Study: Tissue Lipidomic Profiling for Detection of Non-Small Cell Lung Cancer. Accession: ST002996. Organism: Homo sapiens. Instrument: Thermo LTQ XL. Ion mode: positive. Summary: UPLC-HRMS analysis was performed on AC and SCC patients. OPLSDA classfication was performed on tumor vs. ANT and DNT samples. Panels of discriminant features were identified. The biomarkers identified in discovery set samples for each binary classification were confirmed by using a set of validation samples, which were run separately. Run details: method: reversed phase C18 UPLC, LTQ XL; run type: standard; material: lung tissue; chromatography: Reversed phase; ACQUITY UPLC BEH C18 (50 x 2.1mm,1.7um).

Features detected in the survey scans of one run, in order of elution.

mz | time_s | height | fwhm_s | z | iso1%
430.4060 | 847 | 7.4e4 | 29 | 1 | 5
84.0798 | 854 | 5.6e5 | 19 | - | -
102.1268 | 854 | 3.9e5 | 10 | - | -
102.0905 | 854 | 3.4e5 | 10 | - | -
138.0541 | 854 | 1.5e5 | 36 | - | -
103.1107 | 857 | 1.6e5 | 31 | - | -
79.0203 | 857 | 1.5e5 | 14 | - | -
61.0639 | 857 | 1.1e5 | 38 | - | -
624.6222 | 857 | 1.5e4 | 12 | 1 | 43
436.3436 | 857 | 1.5e4 | 24 | 1 | 29
121.1214 | 859 | 6.1e5 | 12 | - | -
64.0149 | 859 | 1.9e5 | 24 | - | -
102.1267 | 861 | 4.2e5 | 26 | - | -
84.0798 | 864 | 5.9e5 | 7 | - | -
138.0541 | 864 | 1.5e5 | 14 | - | -
79.0203 | 864 | 1.4e5 | 14 | 1 | 2
90.9756 | 864 | 2.1e4 | 21 | - | -
84.0798 | 866 | 6.1e5 | 14 | - | -
102.0905 | 868 | 3.7e5 | 9 | - | -
647.4534 | 868 | 2.7e4 | 12 | 1 | 43
121.1214 | 871 | 7.1e5 | 21 | - | -
120.0433 | 871 | 1.5e4 | 130 | - | -
84.0798 | 880 | 6.2e5 | 7 | - | -
103.1107 | 880 | 2.1e5 | 9 | - | -
64.0149 | 880 | 1.9e5 | 12 | - | -
121.1214 | 883 | 8.0e5 | 9 | - | -
90.9756 | 890 | 3.5e4 | 26 | - | -
102.0904 | 892 | 5.1e5 | 14 | - | -
132.1009 | 892 | 9.1e4 | 104 | - | -
60.0435 | 892 | 2.5e4 | 239 | - | -
102.1267 | 894 | 4.5e5 | 23 | - | -
103.1107 | 894 | 2.4e5 | 12 | - | -
59.0595 | 894 | 1.6e5 | 17 | - | -
614.5690 | 897 | 1.8e6 | 9 | 1 | 36
64.0148 | 897 | 3.6e5 | 21 | - | -
619.5232 | 897 | 3.1e5 | 12 | 1 | 25
642.5991 | 897 | 1.8e5 | 12 | 1 | 29
385.3482 | 897 | 1.2e5 | 14 | 1 | 7
68.2863 | 897 | 1.0e5 | 7 | - | -
579.5298 | 897 | 9.0e4 | 9 | 1 | 30
338.3389 | 897 | 2.5e4 | 16 | 1 | 24
714.5974 | 897 | 1.8e4 | 9 | 1 | 52
742.6309 | 897 | 1.3e4 | 12 | - | -
680.4738 | 897 | 1.3e4 | 14 | 1 | 48
121.1213 | 899 | 1.1e6 | 21 | - | -
84.0798 | 899 | 7.8e5 | 30 | - | -
59.0594 | 899 | 3.1e5 | 7 | - | -
61.0639 | 899 | 2.8e5 | 12 | 1 | 1
79.0202 | 899 | 1.6e5 | 16 | - | -
328.2825 | 899 | 5.9e4 | 19 | - | -
658.5744 | 899 | 1.9e4 | 9 | 1 | 36
197.3714 | 899 | 1.7e4 | 28 | - | -
103.1107 | 901 | 2.4e5 | 21 | - | -
102.0905 | 904 | 4.1e5 | 12 | - | -
64.0149 | 904 | 2.2e5 | 7 | - | -
103.1107 | 908 | 2.4e5 | 7 | - | -
84.0798 | 911 | 6.8e5 | 7 | - | -
102.0904 | 911 | 5.0e5 | 21 | - | -
102.1267 | 911 | 4.5e5 | 26 | - | -
116.1423 | 911 | 2.5e4 | 270 | - | -
59.0482 | 913 | 4.5e4 | 64 | - | -
121.1214 | 915 | 9.3e5 | 9 | - | -
84.0798 | 915 | 6.8e5 | 12 | - | -
102.0904 | 915 | 4.1e5 | 9 | - | -
79.0203 | 918 | 1.5e5 | 19 | - | -
118.0852 | 918 | 6.0e4 | 151 | - | -
102.0904 | 920 | 4.0e5 | 9 | - | -
103.1108 | 920 | 2.6e5 | 9 | - | -
64.0149 | 920 | 2.2e5 | 21 | - | -
102.1267 | 923 | 4.2e5 | 14 | - | -
90.9756 | 923 | 3.9e4 | 24 | - | -
536.5708 | 923 | 1.4e4 | 9 | - | -
121.1214 | 927 | 1.1e6 | 16 | - | -
102.1268 | 927 | 4.4e5 | 7 | - | -
103.1107 | 927 | 2.9e5 | 12 | - | -
84.0798 | 930 | 7.9e5 | 14 | - | -
608.5627 | 930 | 1.7e4 | 7 | - | -
121.1213 | 932 | 1.2e6 | 7 | - | -
642.6005 | 932 | 9.7e5 | 9 | 1 | 35
102.0904 | 932 | 5.2e5 | 16 | - | -
61.0639 | 932 | 2.8e5 | 52 | - | -
59.0595 | 932 | 2.0e5 | 9 | - | -
670.6307 | 932 | 1.6e5 | 9 | 1 | 30
647.5541 | 932 | 1.4e5 | 9 | 1 | 30
78.0903 | 932 | 8.1e4 | 19 | - | -
607.5591 | 932 | 2.4e4 | 9 | - | -
84.0798 | 934 | 7.5e5 | 12 | - | -
102.1267 | 934 | 4.3e5 | 12 | - | -
138.0540 | 934 | 1.7e5 | 14 | - | -
79.0202 | 934 | 1.6e5 | 12 | - | -
79.0743 | 934 | 6.7e4 | 78 | - | -
64.0149 | 937 | 2.7e5 | 19 | - | -
102.1267 | 941 | 4.6e5 | 12 | - | -
102.1267 | 944 | 4.5e5 | 7 | - | -
102.0904 | 944 | 4.4e5 | 21 | - | -
64.0149 | 944 | 2.9e5 | 33 | - | -
121.1214 | 946 | 1.1e6 | 12 | - | -
79.0203 | 951 | 1.6e5 | 12 | - | -
121.1214 | 953 | 1.1e6 | 24 | - | -
84.0798 | 953 | 7.2e5 | 14 | - | -
102.1267 | 953 | 4.5e5 | 12 | - | -
103.1107 | 955 | 3.1e5 | 24 | - | -
138.0542 | 955 | 1.6e5 | 17 | - | -
84.0798 | 960 | 7.1e5 | 9 | - | -
102.1268 | 960 | 4.2e5 | 14 | - | -
102.0904 | 963 | 4.2e5 | 9 | - | -
103.1108 | 963 | 3.0e5 | 12 | - | -
64.0149 | 963 | 2.0e5 | 9 | - | -
84.0798 | 965 | 7.4e5 | 17 | - | -
138.0541 | 967 | 1.7e5 | 19 | - | -
102.0904 | 970 | 4.4e5 | 21 | - | -
103.1107 | 970 | 3.4e5 | 28 | - | -
64.0149 | 970 | 2.2e5 | 24 | - | -
121.1214 | 972 | 1.2e6 | 14 | - | -
102.1268 | 977 | 5.0e5 | 31 | - | -
84.0798 | 979 | 7.2e5 | 12 | - | -
59.0482 | 979 | 5.6e4 | 66 | - | -
61.0639 | 981 | 1.6e5 | 12 | - | -
84.0798 | 984 | 7.2e5 | 14 | - | -
102.0904 | 984 | 4.3e5 | 12 | - | -
138.0541 | 984 | 1.8e5 | 26 | - | -
84.0798 | 986 | 7.3e5 | 9 | - | -
90.9757 | 986 | 5.3e4 | 75 | - | -
102.1268 | 988 | 4.8e5 | 9 | - | -
103.1108 | 988 | 3.5e5 | 12 | - | -
61.0639 | 988 | 1.7e5 | 12 | - | -
121.1215 | 991 | 1.2e6 | 9 | - | -
103.1107 | 991 | 3.6e5 | 24 | - | -
79.0203 | 991 | 1.5e5 | 12 | - | -
103.1108 | 996 | 3.5e5 | 9 | - | -
59.0482 | 998 | 6.1e4 | 19 | - | -
121.1214 | 1000 | 1.4e6 | 26 | - | -
84.0798 | 1000 | 7.6e5 | 26 | - | -
138.0541 | 1000 | 1.8e5 | 26 | - | -
84.0798 | 1003 | 8.0e5 | 16 | - | -
102.0904 | 1003 | 4.9e5 | 19 | - | -
64.0149 | 1003 | 2.1e5 | 21 | - | -
406.3301 | 1003 | 1.8e4 | 21 | - | -
102.1268 | 1005 | 4.9e5 | 24 | - | -
103.1108 | 1005 | 3.9e5 | 19 | - | -
373.3433 | 1005 | 1.6e4 | 26 | 1 | 19
84.0798 | 1007 | 7.5e5 | 12 | 1 | 5
102.0905 | 1007 | 4.4e5 | 12 | - | -
64.0149 | 1007 | 1.9e5 | 12 | - | -
79.0203 | 1010 | 1.7e5 | 16 | - | -
121.1195 | 1010 | 1.8e4 | 24 | - | -
90.9757 | 1012 | 5.4e4 | 30 | - | -
102.0905 | 1014 | 4.5e5 | 9 | - | -
121.1215 | 1017 | 1.5e6 | 9 | - | -
84.0798 | 1017 | 7.9e5 | 19 | - | -
64.0149 | 1017 | 2.2e5 | 40 | - | -
116.1423 | 1017 | 2.7e4 | 26 | - | -
328.2861 | 1017 | 1.5e4 | 26 | - | -
61.0639 | 1019 | 2.2e5 | 38 | - | -
84.0798 | 1021 | 7.8e5 | 9 | - | -
102.0905 | 1021 | 4.9e5 | 14 | - | -
121.1189 | 1021 | 2.0e4 | 12 | - | -
102.1268 | 1024 | 4.8e5 | 23 | - | -
61.0640 | 1024 | 2.3e5 | 14 | - | -
78.0904 | 1024 | 5.7e4 | 92 | - | -
103.1107 | 1026 | 4.5e5 | 23 | - | -
121.1215 | 1028 | 1.5e6 | 9 | - | -
79.0203 | 1028 | 1.7e5 | 12 | - | -
406.3287 | 1028 | 2.5e4 | 12 | - | -
84.0798 | 1031 | 7.8e5 | 7 | - | -
121.1214 | 1033 | 1.6e6 | 9 | - | -
61.0639 | 1033 | 2.2e5 | 9 | 1 | 2
59.0482 | 1033 | 7.1e4 | 30 | - | -
102.0904 | 1035 | 4.8e5 | 16 | - | -
121.1214 | 1038 | 1.6e6 | 9 | - | -
61.0639 | 1038 | 2.2e5 | 12 | 1 | 2
84.0798 | 1040 | 7.9e5 | 28 | - | -
102.1269 | 1040 | 4.8e5 | 9 | - | -
138.0541 | 1040 | 1.8e5 | 9 | - | -
121.1194 | 1040 | 2.2e4 | 23 | - | -
61.0639 | 1042 | 2.3e5 | 14 | - | -
138.0542 | 1045 | 1.6e5 | 9 | - | -
79.0744 | 1045 | 8.4e4 | 9 | - | -
84.0788 | 1045 | 1.7e4 | 19 | - | -
121.1214 | 1047 | 1.7e6 | 21 | - | -
102.1268 | 1047 | 4.9e5 | 12 | - | -
102.0905 | 1047 | 4.8e5 | 26 | - | -
103.1108 | 1047 | 4.8e5 | 23 | - | -
79.0203 | 1050 | 1.8e5 | 21 | - | -
90.9757 | 1050 | 5.4e4 | 19 | - | -
64.0149 | 1052 | 1.7e5 | 9 | - | -
102.1268 | 1054 | 5.1e5 | 12 | - | -
84.0798 | 1059 | 7.9e5 | 14 | - | -
138.0541 | 1059 | 1.9e5 | 26 | - | -
79.0744 | 1059 | 9.6e4 | 28 | - | -
84.0798 | 1061 | 7.7e5 | 9 | - | -
102.1268 | 1061 | 4.6e5 | 9 | - | -
61.0639 | 1061 | 2.4e5 | 14 | - | -
79.0203 | 1061 | 1.8e5 | 19 | - | -
59.0482 | 1061 | 7.6e4 | 28 | - | -
80.9468 | 1064 | 3.2e4 | 94 | - | -
121.1214 | 1066 | 1.8e6 | 16 | - | -
84.0798 | 1066 | 8.2e5 | 12 | 1 | 4
102.0904 | 1066 | 4.8e5 | 14 | - | -
103.1107 | 1071 | 5.1e5 | 9 | - | -
61.0639 | 1073 | 2.2e5 | 12 | - | -
